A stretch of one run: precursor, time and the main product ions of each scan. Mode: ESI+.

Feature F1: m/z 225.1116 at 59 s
225.109	100
119.083	9
93.069	9
209.052	8
147.129	5
109.099	5
207.142	5
202.056	5
114.094	5
105.037	4
184.092	4
207.060	4
116.078	4
123.114	4
215.970	4
179.136	4
209.115	4
139.069	4
209.152	4
125.093	3

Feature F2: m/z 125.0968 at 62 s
125.095	100
107.085	19
97.065	16
107.952	16
83.049	8
89.059	8

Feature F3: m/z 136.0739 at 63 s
136.072	100
88.022	16
100.932	9

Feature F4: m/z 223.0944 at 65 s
223.097	100
139.030	15
153.054	14
205.119	12
139.082	12
166.084	12
120.081	11
205.043	11
158.092	10
162.084	10
164.079	10
109.076	9
201.969	9
155.069	9
178.083	8
87.044	8
137.058	8
200.963	8
117.087	8
99.040	7
143.101	7
178.036	6
137.091	6
187.017	5
208.110	4

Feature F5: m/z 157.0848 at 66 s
157.083	100
84.964	19
141.090	16
141.103	15
97.065	13
96.042	12
102.971	12
121.070	12
120.050	11
99.079	10
116.000	9
97.101	9
98.061	8
139.076	8

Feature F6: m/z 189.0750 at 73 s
146.060	100
144.080	25
189.076	24
118.064	12
147.064	8
170.062	8
155.069	6
173.088	5
153.089	5
160.073	4

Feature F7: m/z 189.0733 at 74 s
146.060	100
189.075	38
170.061	22
144.079	18
118.066	8
153.089	7
142.064	6
171.064	6
147.063	6
171.094	5

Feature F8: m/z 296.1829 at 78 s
183.101	100
181.082	14
277.116	13
114.092	7
135.088	6
105.074	6
129.094	5
150.074	5
197.184	5
181.110	5
225.174	5
241.141	5
186.096	5
126.061	4
294.137	4
161.069	4
148.060	4
209.075	4
250.075	4
136.071	4

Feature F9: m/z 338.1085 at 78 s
338.107	100
183.099	54
206.091	37
188.069	31
224.099	23
205.096	18
122.043	14
227.180	13
122.081	13
258.256	13
233.165	12
194.084	12
296.087	10
303.080	10
127.071	10
336.143	10
207.098	9
217.074	9
227.068	9
245.065	8
295.334	8
336.178	8
265.182	8
185.012	8
223.091	7
151.113	7
137.074	7
291.083	7

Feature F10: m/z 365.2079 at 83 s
188.071	100
205.097	57
167.071	16
146.061	15
206.098	13
183.097	12
185.080	9
189.075	8
251.121	6
159.091	6
181.052	6
349.140	5
215.159	4
248.190	4
190.101	4

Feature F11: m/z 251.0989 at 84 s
251.097	100
187.141	22
235.110	22
215.135	15
136.073	14
143.051	13
234.954	12
137.086	12
234.079	11
141.095	11
232.085	10
121.101	10
105.067	10
183.103	10
159.082	10
159.978	9
121.066	8
177.121	8
242.978	8
202.927	8
216.132	8
147.114	8
192.070	8
101.059	8
213.060	8
143.112	8
181.030	7
243.058	7

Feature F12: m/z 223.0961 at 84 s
223.095	100
176.109	8
131.074	6
97.006	6
183.029	6
169.089	6
148.082	6
169.032	6
159.974	5
163.008	5
204.061	5
177.097	4
221.040	4
99.049	3
198.959	3
187.088	2

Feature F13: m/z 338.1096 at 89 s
338.113	100
225.107	60
181.084	46
183.096	39
188.073	34
206.092	18
265.172	18
166.096	17
254.065	17
223.093	17
137.060	16
125.095	15
95.063	14
191.079	14
322.125	14
157.128	14
209.085	13
142.066	13
210.050	13
268.066	13
321.101	12
142.092	12
193.120	12
136.075	11
291.123	11
319.133	11
263.121	10
304.125	10

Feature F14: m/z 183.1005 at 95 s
183.100	100
165.089	22
159.969	13
125.064	9
123.082	7
156.143	5
177.980	4
137.100	4
109.102	4
139.107	3
166.093	3
153.070	2
166.052	2
164.111	2
141.959	2
165.051	2
99.041	2
157.142	2
127.073	2
167.102	2
147.078	1
171.209	1

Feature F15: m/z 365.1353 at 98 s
365.136	100
185.081	20
183.094	14
349.253	11
205.092	10
135.120	10
185.121	10
196.075	10
215.161	10
223.096	9
217.143	9
354.126	9
99.081	9
163.024	9
195.104	9
317.019	9
220.058	8
188.065	8
133.085	8
349.291	7
245.092	7
87.045	7
148.109	7
149.027	7
225.101	7
251.181	7
307.150	7
181.085	7

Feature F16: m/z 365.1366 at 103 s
365.135	100
349.264	20
303.086	19
205.087	18
185.081	17
363.252	15
165.057	14
167.070	14
307.210	12
188.137	11
169.065	10
115.081	10
167.107	10
231.164	10
157.118	9
195.110	8
207.095	8
133.087	8
227.059	8
201.067	7
256.985	7
259.093	7
166.091	7
170.066	7
347.250	7
285.265	7
293.101	7
181.089	6

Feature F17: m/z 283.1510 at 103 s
283.151	100
266.152	12
225.112	10
139.074	9
265.012	8
255.054	8
170.113	8
247.119	8
173.096	8
193.002	8
257.092	8
169.088	7
123.058	7
215.129	7
169.066	7
197.017	7
267.219	7
234.060	7
264.122	7
267.125	7
103.036	7
247.235	7
281.124	6
95.047	6
248.124	6
226.084	6
238.057	6
265.141	6

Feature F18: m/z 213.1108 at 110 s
121.027	100
213.110	37
195.102	25
151.076	10
167.109	9
154.092	7
196.065	7
177.092	6
150.068	6
195.018	6
180.100	5
197.011	5
169.089	5
160.993	5
155.073	5
203.070	5
180.078	5
119.091	5
195.063	5
211.095	5
101.057	4
131.073	4
177.128	4
106.039	4
167.067	4
176.110	4
187.021	4

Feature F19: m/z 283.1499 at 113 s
99.044	100
223.094	71
266.141	64
258.106	63
224.109	56
105.067	55
235.060	54
137.095	54
165.030	53
225.109	51
267.220	49
187.120	46
188.109	46
163.079	44
249.113	44
247.096	42
177.131	41
207.101	41
220.125	41
135.081	37
281.254	36
154.051	36
149.066	36
267.167	35
133.094	35
191.119	34
191.071	33
265.113	33

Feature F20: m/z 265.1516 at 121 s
265.152	100
120.079	21
189.131	20
121.084	15
211.130	15
249.148	14
166.089	13
246.045	12
249.167	11
258.102	11
119.087	11
181.062	10
122.068	10
126.097	10
191.131	9
223.098	9
176.073	9
246.134	9
181.091	9
247.118	9
187.108	9
188.110	9
236.146	9
248.090	9
137.117	9
179.108	8
103.072	8
175.071	8

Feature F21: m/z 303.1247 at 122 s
137.060	100
138.064	11
144.026	6
284.191	6
187.120	5
213.087	5
151.038	5
210.063	5
269.138	5
149.060	4
253.088	4
223.141	4
205.124	4

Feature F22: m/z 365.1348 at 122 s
365.134	100
185.079	55
167.068	19
232.079	13
348.158	13
125.100	13
157.124	13
86.098	12
155.052	11
264.163	11
117.021	10
200.095	10
173.151	10
179.057	10
346.129	10
195.063	10
210.047	10
170.055	10
268.067	9
131.108	9
195.108	9
281.176	8
232.118	8
196.065	8
303.104	8
171.105	8
346.100	8
153.054	8

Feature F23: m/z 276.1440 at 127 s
162.040	100
276.144	82
116.034	72
230.137	21
163.044	15
139.108	11
242.142	10
243.118	10
146.085	9
130.049	7
181.082	7
260.146	7
133.064	7
243.159	7
241.152	7
224.101	6
197.056	6
192.033	6
179.022	6
220.133	6
249.035	6
179.084	6
223.130	5
207.065	5
185.082	5
137.082	5
229.005	5
180.134	5

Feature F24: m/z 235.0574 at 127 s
235.057	100
216.159	47
217.106	28
199.094	27
196.034	17
198.155	17
162.070	16
186.086	14
201.148	14
135.121	13
199.142	13
182.090	13
111.078	12
217.039	12
157.087	11
183.172	11
190.092	11
156.137	11
137.061	11
201.114	11
206.088	11
125.105	11
109.063	11
167.077	10
219.123	10
139.106	10
187.136	10
142.116	9

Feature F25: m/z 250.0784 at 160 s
213.112	100
250.080	69
231.121	67
175.096	55
167.109	50
193.063	48
204.078	28
195.100	28
93.071	27
157.082	27
184.058	27
175.075	26
174.068	25
237.030	25
201.010	24
168.059	22
121.120	21
139.110	21
161.092	21
233.119	21
185.114	19
216.075	19
232.127	19
159.081	19
185.071	19
216.148	18
161.022	18
187.070	17

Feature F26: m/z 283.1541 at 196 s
283.152	100
107.048	10
265.144	9
99.044	9
249.144	7
265.179	6
139.079	6
159.117	6
281.136	6
263.165	6
189.128	5
139.093	5
267.171	5
163.111	5
207.103	5
223.131	4
122.045	4
183.103	4
165.088	4
264.158	4
267.150	4
93.068	4
220.107	4
247.135	4
221.093	3
261.041	3
149.058	3
155.103	3

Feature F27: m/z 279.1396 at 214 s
279.138	100
211.074	51
237.091	28
225.093	23
262.142	16
277.105	13
226.091	10
199.076	9
149.060	8
135.084	7
107.051	7
261.124	7
243.120	7
261.060	6
87.044	6
191.086	6
261.149	6
121.062	5
225.138	5
234.091	5
159.074	5
207.072	5
277.135	5
135.036	5
238.095	5
171.130	5
123.077	4
219.144	4

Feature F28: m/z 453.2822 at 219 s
453.282	100
451.267	48
261.133	10
173.081	9
217.109	9
437.235	9
155.070	9
435.265	5
249.144	5
251.130	4
433.259	4
250.150	4
305.157	4
177.058	3
177.109	3
438.246	3
437.276	3
306.165	2
199.097	2
435.236	2
167.069	2
451.182	2
400.258	2
417.202	2
133.086	2

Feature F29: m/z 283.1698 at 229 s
107.048	100
283.168	82
211.074	27
189.128	21
281.149	17
183.100	14
267.158	12
265.143	11
212.080	10
133.064	9
187.109	8
247.140	8
226.090	8
236.173	8
265.088	7
108.049	7
213.095	7
165.090	7
225.086	7
247.164	7
159.120	6
207.083	6
119.084	6
197.061	6
239.098	6
91.054	6
266.142	6
108.094	6

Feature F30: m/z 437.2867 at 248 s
437.287	100
435.269	16
435.243	12
419.284	4
417.255	4
275.147	2
167.074	2
420.248	2
419.241	2
377.234	2
107.087	2
251.167	2
267.156	2
177.123	1
339.199	1
287.088	1
203.104	1
412.805	1
207.135	1
181.055	1
229.141	1
237.153	1
187.102	1
385.207	1
209.085	1
335.182	1
180.184	1
127.112	1

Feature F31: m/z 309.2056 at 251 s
309.204	100
291.198	72
223.130	40
293.207	39
273.181	34
205.124	32
109.067	30
127.113	28
209.147	26
211.132	23
227.165	21
93.070	21
101.059	19
163.118	19
141.092	19
125.097	18
117.094	17
99.082	17
99.045	16
189.113	15
292.195	15
307.186	14
137.060	14
140.106	13
193.157	13
181.122	13
187.114	12
290.215	12

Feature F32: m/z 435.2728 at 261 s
435.271	100
433.210	16
433.252	11
155.069	9
401.217	9
217.108	5
417.261	5
227.130	4
418.271	3
129.056	2
245.141	2
159.117	2
291.194	2
193.087	2
189.111	2
377.232	2
383.206	2
231.124	2
399.247	2
157.087	2
213.113	2
398.256	2
418.231	2
391.194	2
261.139	2
175.103	2
183.097	2
111.046	1

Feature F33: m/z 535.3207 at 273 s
535.324	100
533.309	31
481.285	6
251.125	5
309.163	5
151.075	5
518.318	5
419.239	4
517.317	4
265.143	4
532.296	4
133.089	4
477.277	4
497.299	4
203.070	4
501.289	3
533.396	3
189.123	3
267.169	3
461.255	3
328.198	3
253.105	3
489.257	3
307.151	3
498.354	3
335.215	3
125.096	3
336.186	3

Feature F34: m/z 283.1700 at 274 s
107.049	100
283.171	78
189.125	40
147.082	19
123.080	16
133.065	14
181.121	11
108.052	10
229.156	9
95.087	9
249.154	9
155.107	8
183.105	8
208.120	6
161.131	6
252.124	6
265.162	6
209.120	5
247.127	5
193.098	5
179.145	5
207.102	5
145.063	5
185.104	5
264.161	5
109.064	5
263.085	5
184.149	5

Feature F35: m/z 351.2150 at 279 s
351.214	100
349.199	14
333.199	7
349.164	6
333.244	5
149.102	4
93.068	4
277.265	4
289.175	4
223.089	4
235.138	4
335.189	3
83.048	3
193.119	3
119.084	3
183.104	3
187.109	3
240.093	3
135.084	3
125.063	3
225.107	3
189.125	2
165.122	2
247.180	2
237.110	2
161.069	2
134.060	2
205.117	2

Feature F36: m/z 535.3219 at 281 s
535.323	100
533.307	70
533.270	19
219.106	6
251.125	6
477.283	6
516.290	5
191.105	5
153.093	5
335.186	4
419.236	4
267.161	4
532.276	4
379.201	4
177.055	4
475.278	4
361.200	3
359.165	3
184.075	3
435.270	3
517.289	3
336.186	3
519.329	3
363.205	3
187.112	3
417.224	3
184.091	3
217.145	3

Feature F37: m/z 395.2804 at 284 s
377.270	100
395.285	66
393.228	63
295.231	32
375.259	31
123.080	31
125.095	23
359.261	22
155.109	21
95.083	19
189.124	18
149.100	17
121.103	16
159.119	15
135.079	15
183.102	15
209.156	14
191.142	14
227.128	13
377.229	13
379.217	13
111.080	13
185.113	13
117.076	13
379.255	13
221.152	13
235.137	12
153.090	12

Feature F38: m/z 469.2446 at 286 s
469.240	100
467.256	24
467.294	21
466.260	17
451.234	15
433.259	11
227.128	10
417.268	10
93.068	10
435.275	9
225.111	7
293.210	6
101.059	6
289.178	6
109.068	6
133.098	6
167.107	6
293.172	6
267.114	6
453.249	6
241.160	6
168.105	6
243.117	6
123.080	6
167.070	5
399.252	5
233.086	5
381.086	5

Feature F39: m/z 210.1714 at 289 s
149.059	100
105.033	26
193.122	23
100.098	19
147.112	12
138.123	11
175.147	10
173.134	10
191.137	10
106.037	9
120.086	9
153.088	9
182.108	8
119.088	8
91.052	8
181.091	7
137.059	7
177.066	7
203.070	7
193.146	7
146.028	7
95.053	6
175.117	6
139.130	6
150.065	6
135.107	6
192.144	6
105.067	6

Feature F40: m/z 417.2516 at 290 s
399.238	100
227.129	75
245.139	55
229.143	52
189.113	32
211.136	26
400.241	16
228.131	14
173.117	13
125.098	11
109.102	9
171.100	9
193.121	8
335.226	8
381.257	8
230.146	7
155.106	7
397.229	7
246.140	7
210.119	7
415.210	6
107.085	5
217.143	5
212.137	5
110.103	4
97.100	4
99.045	4
415.263	4

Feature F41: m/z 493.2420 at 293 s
493.242	100
249.109	23
305.136	11
491.291	7
491.271	7
267.120	6
125.096	4
211.096	4
306.142	4
477.317	3
127.075	3
227.131	3
209.119	3
459.305	3
335.188	3
455.275	3
143.109	2
477.260	2
490.274	2
195.120	2
173.130	2
185.121	2
187.107	2
211.134	2
239.138	2
245.138	2
461.292	2
151.116	2

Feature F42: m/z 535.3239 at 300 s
535.326	100
184.075	36
533.307	32
518.323	18
519.327	11
104.107	9
517.317	9
309.164	9
219.138	8
419.243	8
533.386	7
335.189	7
221.128	6
193.121	6
483.304	5
249.152	5
149.097	5
240.088	5
277.173	5
420.252	5
520.325	4
267.158	4
377.232	4
499.299	4
503.287	4
183.096	4
291.155	4
167.067	4

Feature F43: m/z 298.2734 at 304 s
280.265	100
279.233	100
279.194	30
123.080	26
280.237	23
281.208	22
121.100	18
261.186	18
113.096	17
95.085	17
155.105	16
109.101	13
281.270	12
279.161	11
252.110	11
135.115	11
183.095	10
145.098	10
243.210	10
175.146	10
99.085	9
173.118	9
181.085	9
201.074	9
245.188	8
260.236	8
139.114	8
97.064	8

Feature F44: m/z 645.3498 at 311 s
439.232	100
609.335	97
227.128	95
645.354	89
643.326	86
629.352	72
209.119	70
611.388	66
401.214	66
642.312	61
487.253	60
369.228	59
591.309	58
421.219	57
630.354	48
611.353	47
457.260	47
225.146	46
228.138	46
642.375	45
175.099	45
457.229	43
403.215	42
627.324	41
333.202	40
613.346	39
627.364	38
181.126	38

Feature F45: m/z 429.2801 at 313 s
429.284	100
133.065	22
393.265	21
297.136	16
427.268	7
427.237	6
163.110	5
387.239	5
125.095	5
413.230	4
139.111	4
207.138	4
375.255	4
97.064	4
395.288	4
189.130	3
394.269	3
412.264	3
310.720	3
242.149	3
293.219	3
349.194	3
165.091	3
223.171	3
410.299	3
119.114	3
99.051	3
221.119	3

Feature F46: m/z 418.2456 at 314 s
229.144	100
383.243	52
401.214	52
399.232	27
384.252	20
402.211	17
201.112	17
193.120	15
335.214	14
129.057	12
165.089	12
227.132	12
416.237	11
183.103	11
235.130	9
147.064	9
401.262	9
123.081	9
313.090	8
263.165	8
301.140	8
261.041	8
163.111	8
361.208	8
382.262	8
383.199	8
249.111	7
398.234	7

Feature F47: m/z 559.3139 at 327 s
227.128	100
541.304	96
559.321	45
557.305	40
523.291	40
369.195	38
371.204	33
541.365	30
213.111	29
189.111	29
209.119	28
401.220	23
523.360	23
543.313	22
372.207	22
353.210	21
143.108	21
107.085	20
385.213	20
527.318	19
501.283	19
127.111	19
542.297	19
245.145	19
539.360	18
399.231	18
175.103	17
183.102	17

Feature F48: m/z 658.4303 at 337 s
344.317	100
308.295	56
345.320	22
326.306	20
227.129	13
469.246	11
309.299	11
278.285	8
415.233	7
639.335	6
306.278	6
397.226	4

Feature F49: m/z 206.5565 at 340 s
105.034	100
179.000	55
161.099	44
204.051	40
131.083	35
166.133	33
187.022	33
107.043	30
160.988	28
197.005	27
106.036	24

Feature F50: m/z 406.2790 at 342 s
201.148	100
245.138	81
371.240	63
227.130	48
189.112	31
202.154	17
125.099	17
337.105	15
246.142	13
228.131	12
372.243	10
249.144	10
127.109	9
404.271	9
111.083	8
223.171	7
171.099	7
201.185	6
243.160	6
389.271	6
369.298	6
153.088	6
184.075	6
282.149	6
389.237	6
157.121	5
175.093	5
403.713	5

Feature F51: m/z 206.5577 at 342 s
105.032	100
197.012	34
179.003	20
204.055	14
131.080	14
133.084	13
180.003	13
125.099	13
171.091	12
170.094	12
137.100	11
168.100	10
189.125	9
147.041	7
188.149	5

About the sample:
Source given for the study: Homo sapiens
MS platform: maXis
Preparation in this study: Skin swabs extracted and analysed by untargeted LC-MS/MS on a maXis QTOF instrument.
Project: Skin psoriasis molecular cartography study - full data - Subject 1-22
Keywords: Skin, Psoriasis
Repository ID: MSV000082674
